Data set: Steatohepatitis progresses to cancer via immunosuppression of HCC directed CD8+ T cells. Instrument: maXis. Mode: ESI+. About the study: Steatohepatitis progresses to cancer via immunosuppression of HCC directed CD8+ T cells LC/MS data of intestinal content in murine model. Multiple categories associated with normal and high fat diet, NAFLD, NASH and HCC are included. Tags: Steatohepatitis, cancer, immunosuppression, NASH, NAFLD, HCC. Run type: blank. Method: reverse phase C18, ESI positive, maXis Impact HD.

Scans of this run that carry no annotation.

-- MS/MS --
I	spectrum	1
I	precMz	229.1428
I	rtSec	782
(142.9954,12),
(144.9936,5),
(145.9527,4),
(148.1143,3),
(160.0959,7),
(184.8898,5),
(185.1118,3),
(186.9869,6),
(211.1225,15),
(229.1418,100)

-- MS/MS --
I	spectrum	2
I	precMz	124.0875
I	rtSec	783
(84.0479,1),
(124.0877,100)

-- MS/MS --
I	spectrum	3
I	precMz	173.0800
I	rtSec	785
(83.0476,2),
(87.0464,1),
(88.0471,2),
(104.0704,2),
(112.1147,2),
(113.0716,1),
(115.0478,2),
(125.0984,1),
(126.0356,2),
(130.0418,3),
(130.0621,28),
(131.0829,1),
(131.9336,1),
(144.1064,3),
(146.0604,1),
(148.0275,1),
(149.0722,2),
(173.0795,100)

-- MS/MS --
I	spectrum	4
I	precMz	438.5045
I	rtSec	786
(192.9162,3),
(236.1660,4),
(271.9888,4),
(333.2489,3),
(338.3515,4),
(339.1653,5),
(343.1566,4),
(376.9964,3),
(377.1469,4),
(395.8037,3),
(405.1809,3),
(409.2497,6),
(417.0974,4),
(417.8495,3),
(427.7923,4),
(436.7886,5),
(436.8172,5),
(438.5055,100)

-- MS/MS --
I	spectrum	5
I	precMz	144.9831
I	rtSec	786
(103.9572,6),
(116.9750,7),
(118.9786,7),
(119.9776,7),
(121.9664,100),
(122.9730,8),
(123.9669,21),
(131.9631,23),
(144.9835,77)

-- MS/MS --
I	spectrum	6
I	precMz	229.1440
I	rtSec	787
(80.9480,4),
(90.9754,8),
(119.9725,4),
(129.0675,5),
(135.0535,3),
(145.9524,12),
(160.1376,5),
(163.9668,5),
(172.1215,8),
(186.9831,8),
(189.1247,9),
(190.9010,5),
(215.2275,8),
(229.1443,100)

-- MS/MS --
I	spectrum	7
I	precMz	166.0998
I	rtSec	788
(109.0749,8),
(120.0792,5),
(124.0883,81),
(125.0834,10),
(138.9834,6),
(166.0984,100)

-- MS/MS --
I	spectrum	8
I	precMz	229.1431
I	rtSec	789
(119.9797,10),
(131.0578,8),
(148.0914,5),
(149.0821,6),
(153.1423,6),
(154.0578,6),
(162.9952,9),
(165.9651,7),
(170.0733,8),
(170.1181,10),
(172.0851,9),
(181.9764,7),
(211.1261,8),
(229.1444,100)

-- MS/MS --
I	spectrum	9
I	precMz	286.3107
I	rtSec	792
(80.9454,35),
(85.0986,38),
(126.9674,32),
(127.0876,62),
(206.1488,39),
(216.8875,42),
(216.9187,45),
(223.0104,44),
(229.8990,47),
(233.8999,45),
(245.8737,39),
(256.8877,42),
(261.8830,35),
(262.8989,100),
(263.8929,53),
(279.9106,64),
(282.8940,38),
(283.9006,38)

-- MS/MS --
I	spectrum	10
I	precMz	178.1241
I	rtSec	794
(119.0502,25),
(136.1083,6),
(137.0956,7),
(148.0572,10),
(178.1268,100)

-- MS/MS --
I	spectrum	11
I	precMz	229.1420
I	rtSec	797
(82.9447,5),
(129.9726,4),
(130.0863,4),
(142.9923,12),
(145.9566,3),
(159.9623,3),
(160.0345,4),
(162.9980,3),
(163.9660,12),
(164.9639,3),
(165.9639,2),
(181.9722,8),
(184.8861,4),
(184.9551,3),
(189.1004,4),
(204.9887,4),
(211.1261,4),
(229.1408,100)

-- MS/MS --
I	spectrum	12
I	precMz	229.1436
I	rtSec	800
(90.9777,8),
(129.9693,7),
(149.0744,6),
(171.0529,7),
(184.8905,19),
(186.9845,4),
(211.1259,14),
(212.1227,5),
(213.1141,5),
(229.1439,100)

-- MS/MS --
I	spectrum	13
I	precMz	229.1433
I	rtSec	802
(82.9430,6),
(90.9786,13),
(91.9798,7),
(145.9590,5),
(148.0845,14),
(162.9924,9),
(163.9676,17),
(166.9866,4),
(169.1253,7),
(178.9757,7),
(181.9780,7),
(182.9799,4),
(187.0879,9),
(190.1208,6),
(202.8986,7),
(204.9937,8),
(211.1155,7),
(229.1424,100)

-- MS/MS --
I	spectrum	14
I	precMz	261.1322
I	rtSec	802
(90.9762,11),
(205.1207,8),
(230.1287,9),
(245.1592,11),
(261.1323,100)

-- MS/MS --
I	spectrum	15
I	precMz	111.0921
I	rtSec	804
(88.0046,37),
(90.0007,21),
(97.0088,41),
(97.9994,19),
(98.0080,20),
(106.0158,63),
(111.0918,100)

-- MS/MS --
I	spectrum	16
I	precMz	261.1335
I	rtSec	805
(90.9781,14),
(116.0319,7),
(142.0820,9),
(194.0076,17),
(201.0795,4),
(229.1296,9),
(231.9138,6),
(259.1473,12),
(261.1332,100)

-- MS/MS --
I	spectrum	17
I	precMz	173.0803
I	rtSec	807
(87.0424,9),
(130.0620,9),
(154.0882,4),
(173.0787,100)

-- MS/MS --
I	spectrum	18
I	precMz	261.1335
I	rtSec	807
(90.9774,10),
(114.0664,8),
(132.0987,8),
(143.0748,8),
(162.9801,10),
(206.1219,7),
(219.1504,5),
(222.9781,12),
(233.8965,4),
(256.8892,8),
(261.1311,100)

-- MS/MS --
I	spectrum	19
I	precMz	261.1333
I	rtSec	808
(90.9769,16),
(175.0250,16),
(191.9063,10),
(192.9805,6),
(203.1283,7),
(213.1539,13),
(220.0006,15),
(238.8786,7),
(239.0031,7),
(239.9963,13),
(259.2811,6),
(261.1360,100)

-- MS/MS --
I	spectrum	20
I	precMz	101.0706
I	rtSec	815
(100.0761,15),
(101.0705,100)

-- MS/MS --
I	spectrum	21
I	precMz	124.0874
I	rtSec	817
(83.0605,1),
(124.0870,100)

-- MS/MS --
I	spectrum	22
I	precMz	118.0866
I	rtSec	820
(76.9352,10),
(118.0868,100)

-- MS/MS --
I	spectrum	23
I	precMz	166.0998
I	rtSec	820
(82.0649,12),
(84.0444,11),
(93.0697,13),
(120.0796,21),
(124.0878,64),
(125.0734,10),
(139.0994,13),
(150.0756,12),
(166.1001,100)

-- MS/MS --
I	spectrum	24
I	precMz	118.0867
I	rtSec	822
(116.9737,15),
(117.9798,12),
(118.0861,100)

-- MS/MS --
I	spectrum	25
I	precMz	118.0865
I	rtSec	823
(100.0739,5),
(118.0868,100)

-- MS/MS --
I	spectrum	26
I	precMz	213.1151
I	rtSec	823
(80.9446,8),
(130.0883,30),
(152.1289,11),
(173.0758,9),
(175.1129,6),
(213.1141,100)

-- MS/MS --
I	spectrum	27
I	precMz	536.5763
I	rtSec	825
(90.9788,2),
(217.1076,1),
(254.2879,4),
(255.2863,1),
(256.2374,1),
(282.3161,2),
(284.2126,1),
(284.3013,2),
(289.2728,1),
(309.1584,1),
(482.5268,2),
(492.5540,3),
(506.5499,1),
(520.5314,1),
(533.2941,1),
(533.4681,2),
(534.5523,2),
(536.5745,100)

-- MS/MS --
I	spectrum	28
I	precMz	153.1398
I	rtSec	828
(98.0965,5),
(111.0913,6),
(124.0829,8),
(153.1411,100)

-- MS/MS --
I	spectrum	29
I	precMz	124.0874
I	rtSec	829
(83.0584,2),
(124.0878,100)

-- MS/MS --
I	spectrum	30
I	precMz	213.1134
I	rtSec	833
(116.0707,11),
(130.0859,14),
(154.1695,5),
(155.0726,6),
(159.0937,7),
(173.0960,6),
(213.1115,100)

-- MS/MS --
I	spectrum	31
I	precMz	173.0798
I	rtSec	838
(104.0037,9),
(146.0829,5),
(173.0796,100)

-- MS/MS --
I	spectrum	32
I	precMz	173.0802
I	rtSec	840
(117.0443,8),
(130.0610,22),
(173.0797,100)

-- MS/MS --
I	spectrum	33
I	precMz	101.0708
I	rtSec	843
(98.0006,6),
(101.0708,100)

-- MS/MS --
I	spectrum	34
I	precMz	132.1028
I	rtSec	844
(86.0961,100),
(90.9725,6),
(112.0217,9),
(121.9665,4),
(132.1050,52)

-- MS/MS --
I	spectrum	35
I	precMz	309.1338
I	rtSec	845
(124.0854,5),
(173.1012,10),
(176.9904,14),
(238.8977,7),
(249.0924,8),
(260.9024,8),
(266.9385,5),
(269.1426,6),
(292.1442,7),
(307.1428,12),
(307.2283,9),
(307.3237,8),
(309.1315,100)

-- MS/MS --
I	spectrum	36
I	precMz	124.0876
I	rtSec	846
(123.0519,2),
(123.0668,2),
(123.0933,14),
(124.0213,2),
(124.0405,15),
(124.0866,100)

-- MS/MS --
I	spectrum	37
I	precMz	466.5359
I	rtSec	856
(90.9753,3),
(133.0865,2),
(140.9884,2),
(214.2522,2),
(242.2916,4),
(252.8745,3),
(261.0729,3),
(296.2985,4),
(310.9375,3),
(310.9768,2),
(354.1190,2),
(366.2324,2),
(384.3069,2),
(385.3087,4),
(402.1639,2),
(464.2433,2),
(464.9273,3),
(466.5336,100)

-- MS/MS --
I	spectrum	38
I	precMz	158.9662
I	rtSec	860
(90.9758,100),
(91.9779,3),
(135.9793,4),
(158.9633,14)

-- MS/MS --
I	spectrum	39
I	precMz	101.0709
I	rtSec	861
(100.0757,12),
(101.0708,100)

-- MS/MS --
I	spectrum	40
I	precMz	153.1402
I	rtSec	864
(113.0708,3),
(153.1411,100)

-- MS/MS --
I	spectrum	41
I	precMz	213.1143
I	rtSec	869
(127.1236,8),
(153.0910,5),
(195.0936,6),
(198.0907,8),
(213.1167,100)

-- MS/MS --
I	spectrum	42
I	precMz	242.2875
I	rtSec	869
(90.9760,21),
(115.9653,5),
(176.0702,6),
(197.9860,12),
(202.1167,6),
(242.2901,100)

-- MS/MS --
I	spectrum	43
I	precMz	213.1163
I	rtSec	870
(84.0803,10),
(119.9022,19),
(130.0664,7),
(130.0902,10),
(168.1210,6),
(198.0948,8),
(213.1137,100)

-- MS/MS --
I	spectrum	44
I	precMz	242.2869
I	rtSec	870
(90.9750,6),
(95.9270,9),
(106.9538,11),
(122.0838,6),
(159.0836,9),
(174.1084,10),
(181.0862,6),
(242.2883,100)

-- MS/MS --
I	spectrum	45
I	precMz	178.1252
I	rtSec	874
(91.0545,6),
(118.9314,5),
(119.0486,15),
(121.0789,9),
(121.1261,5),
(133.0797,4),
(133.9773,5),
(135.0937,5),
(148.0821,6),
(154.9411,7),
(162.0712,7),
(176.1205,6),
(178.1250,100)

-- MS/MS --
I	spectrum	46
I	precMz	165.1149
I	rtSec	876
(79.0537,5),
(80.9483,4),
(83.0629,5),
(107.0606,9),
(120.0819,18),
(124.0905,26),
(125.0819,30),
(125.1067,5),
(147.0938,11),
(148.0888,20),
(149.0841,11),
(163.0201,6),
(165.1161,100)

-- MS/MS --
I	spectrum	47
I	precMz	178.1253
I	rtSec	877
(91.0570,8),
(119.0503,21),
(133.1045,3),
(137.0962,3),
(138.0716,3),
(138.1303,2),
(148.0846,2),
(171.0876,4),
(176.1218,2),
(178.1252,100)

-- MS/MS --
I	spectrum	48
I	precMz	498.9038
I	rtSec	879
(109.1007,8),
(128.1116,9),
(158.9708,9),
(172.8464,7),
(184.8849,12),
(226.0726,7),
(226.9526,100),
(228.8929,7),
(316.2407,7),
(362.9252,19),
(386.9230,7),
(430.9178,9),
(435.1475,7),
(443.2390,7),
(444.8134,6),
(495.5598,10),
(496.3388,6),
(497.2446,12)

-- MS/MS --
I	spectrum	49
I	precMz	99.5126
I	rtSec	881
(74.9357,2),
(76.9043,6),
(78.9982,16),
(87.0000,3),
(88.0041,23),
(92.0021,3),
(92.9473,6),
(96.0105,5),
(97.0100,100),
(98.0079,16)

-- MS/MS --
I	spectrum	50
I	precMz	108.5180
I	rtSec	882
(77.9998,16),
(87.0037,84),
(92.9485,10),
(93.0083,8),
(95.0103,13),
(96.0094,100),
(97.0118,18),
(97.9357,9),
(98.0121,45),
(98.0925,9),
(99.9553,11),
(100.0143,10),
(101.0164,13),
(104.0163,10),
(104.9902,8),
(105.0274,19),
(106.0147,7),
(107.0161,8)

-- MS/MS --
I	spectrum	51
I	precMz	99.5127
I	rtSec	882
(77.9961,4),
(78.9988,3),
(87.0035,39),
(88.0041,28),
(89.0025,7),
(90.0025,3),
(90.9544,5),
(94.0024,3),
(96.0096,29),
(97.0096,100),
(98.0066,6)

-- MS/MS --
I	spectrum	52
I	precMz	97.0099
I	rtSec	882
(87.0055,100),
(94.0108,42),
(95.0152,20)

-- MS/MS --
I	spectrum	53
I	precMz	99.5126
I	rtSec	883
(74.9353,6),
(79.0125,3),
(87.0040,74),
(88.0045,38),
(89.0011,3),
(90.9424,5),
(92.9492,5),
(96.0096,81),
(96.9334,3),
(97.0097,100),
(97.0354,4),
(98.0077,18)

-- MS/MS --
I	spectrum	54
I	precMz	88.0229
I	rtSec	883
(85.0069,100)

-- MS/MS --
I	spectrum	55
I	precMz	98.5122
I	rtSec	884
(86.0059,10),
(87.0041,51),
(88.0044,11),
(89.0023,4),
(96.0092,100),
(97.0115,25)

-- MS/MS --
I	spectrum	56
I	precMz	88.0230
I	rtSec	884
(86.0074,100)

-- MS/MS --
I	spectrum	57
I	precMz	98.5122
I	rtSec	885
(77.9837,9),
(86.0083,20),
(87.0047,100),
(87.0329,13),
(88.0030,20),
(88.0218,23),
(95.0131,25),
(95.0339,16),
(96.0108,82),
(97.0072,68)

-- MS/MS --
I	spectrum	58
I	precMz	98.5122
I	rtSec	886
(75.0005,13),
(77.9898,9),
(86.0053,12),
(87.0038,86),
(87.0944,6),
(88.0011,11),
(88.9532,6),
(90.0092,7),
(90.9904,9),
(95.0138,14),
(96.0095,100),
(97.0110,31)

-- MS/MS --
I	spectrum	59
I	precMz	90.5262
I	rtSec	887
(79.0155,17),
(82.0105,6),
(87.0037,100),
(87.0481,3),
(88.0047,15),
(88.0232,64)

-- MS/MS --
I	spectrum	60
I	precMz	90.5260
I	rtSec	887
(77.9341,4),
(77.9970,3),
(79.0175,6),
(87.0037,100),
(87.0496,1),
(87.0611,2),
(88.0040,12),
(88.0228,14)

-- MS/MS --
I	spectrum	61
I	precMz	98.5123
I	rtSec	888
(77.9896,5),
(78.0077,3),
(79.9415,4),
(86.0062,6),
(87.0038,53),
(87.1208,3),
(88.0046,3),
(90.0098,3),
(90.9469,7),
(95.0128,20),
(96.0098,100),
(97.0115,7)

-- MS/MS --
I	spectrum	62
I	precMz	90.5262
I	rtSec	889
(77.9985,5),
(78.9944,1),
(79.0183,2),
(81.9340,1),
(86.9515,2),
(87.0041,100),
(88.0036,4),
(88.0234,9),
(89.0152,2)

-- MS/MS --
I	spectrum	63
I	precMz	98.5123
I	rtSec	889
(77.9973,11),
(78.9979,3),
(79.0164,3),
(86.0056,15),
(86.9791,3),
(87.0041,80),
(87.0621,3),
(87.1166,4),
(90.9463,7),
(95.0094,10),
(95.1035,3),
(96.0094,100),
(96.0901,3),
(96.1137,3),
(96.8956,2),
(97.0091,6)

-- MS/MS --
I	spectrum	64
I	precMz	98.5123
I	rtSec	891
(77.0036,4),
(77.9980,3),
(82.9958,3),
(86.0070,6),
(86.9200,3),
(87.0043,58),
(90.9448,2),
(95.0110,13),
(96.0098,100),
(96.9950,6)

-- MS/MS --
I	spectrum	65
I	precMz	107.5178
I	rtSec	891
(75.0068,10),
(84.0190,10),
(86.0073,11),
(93.0210,100),
(95.0115,26),
(98.0149,7),
(105.0298,8)

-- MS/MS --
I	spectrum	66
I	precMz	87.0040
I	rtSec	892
(84.0129,100),
(87.0008,48)

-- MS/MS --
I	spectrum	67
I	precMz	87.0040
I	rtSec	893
(80.0092,36),
(84.0137,100),
(87.0052,45)

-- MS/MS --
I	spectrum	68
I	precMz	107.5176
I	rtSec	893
(76.9990,36),
(78.9971,17),
(79.0205,14),
(81.9977,27),
(84.0143,43),
(86.0069,32),
(88.9528,17),
(92.9210,20),
(93.0002,21),
(93.0197,100),
(95.0121,43),
(96.0114,40),
(97.9435,21),
(98.9518,19),
(101.9937,22),
(102.0270,25),
(104.0253,19),
(105.0299,21)

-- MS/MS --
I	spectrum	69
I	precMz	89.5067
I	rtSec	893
(77.9961,3),
(79.8732,1),
(86.0056,14),
(86.9363,1),
(86.9646,2),
(87.0038,100),
(88.0043,3)

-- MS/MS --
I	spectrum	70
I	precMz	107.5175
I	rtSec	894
(76.9708,11),
(77.0032,21),
(82.9631,10),
(82.9818,8),
(86.0058,53),
(87.0039,9),
(88.9513,10),
(90.9476,10),
(91.9560,8),
(93.0203,100),
(95.0127,23),
(95.0322,11),
(98.0127,9),
(102.0256,23),
(104.9884,15)

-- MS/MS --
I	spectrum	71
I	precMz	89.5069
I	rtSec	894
(77.9986,6),
(86.0065,10),
(87.0039,100),
(87.0736,2),
(87.0887,1)

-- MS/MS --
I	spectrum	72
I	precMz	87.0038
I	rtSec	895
(75.0069,63),
(84.0125,63),
(87.0043,100)

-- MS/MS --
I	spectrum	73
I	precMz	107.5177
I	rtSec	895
(76.9999,10),
(80.0484,7),
(84.0143,20),
(85.0121,5),
(85.9873,7),
(87.0039,10),
(88.9544,9),
(93.0213,100),
(95.0110,23),
(95.0306,5),
(96.0122,7),
(98.0165,10),
(102.0075,6),
(105.0285,10)

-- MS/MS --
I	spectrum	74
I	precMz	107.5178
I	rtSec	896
(84.0144,16),
(86.0066,32),
(87.0026,24),
(90.9466,5),
(93.0207,100),
(95.0107,14),
(97.0064,5),
(97.9921,6),
(104.0167,7),
(104.0376,8)

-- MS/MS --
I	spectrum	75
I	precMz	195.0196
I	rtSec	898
(90.9496,15),
(95.0850,9),
(107.0479,12),
(111.9859,10),
(129.9961,10),
(134.9740,17),
(135.0459,9),
(148.9904,23),
(150.9709,25),
(155.9761,36),
(164.9873,100),
(168.9887,7),
(171.9924,9),
(173.9851,75),
(174.9792,7),
(182.9949,7),
(191.9934,12),
(192.9798,28)

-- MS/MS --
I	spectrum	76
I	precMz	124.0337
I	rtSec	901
(80.0500,59),
(84.9589,94),
(88.0234,26),
(89.0261,35),
(90.9483,100),
(96.0451,30),
(99.9473,97),
(101.9490,28),
(102.9410,36),
(102.9714,69),
(113.9626,91),
(114.9679,32),
(115.9469,26),
(115.9696,32),
(116.9735,62),
(117.9612,62),
(119.0172,29),
(122.0226,33)
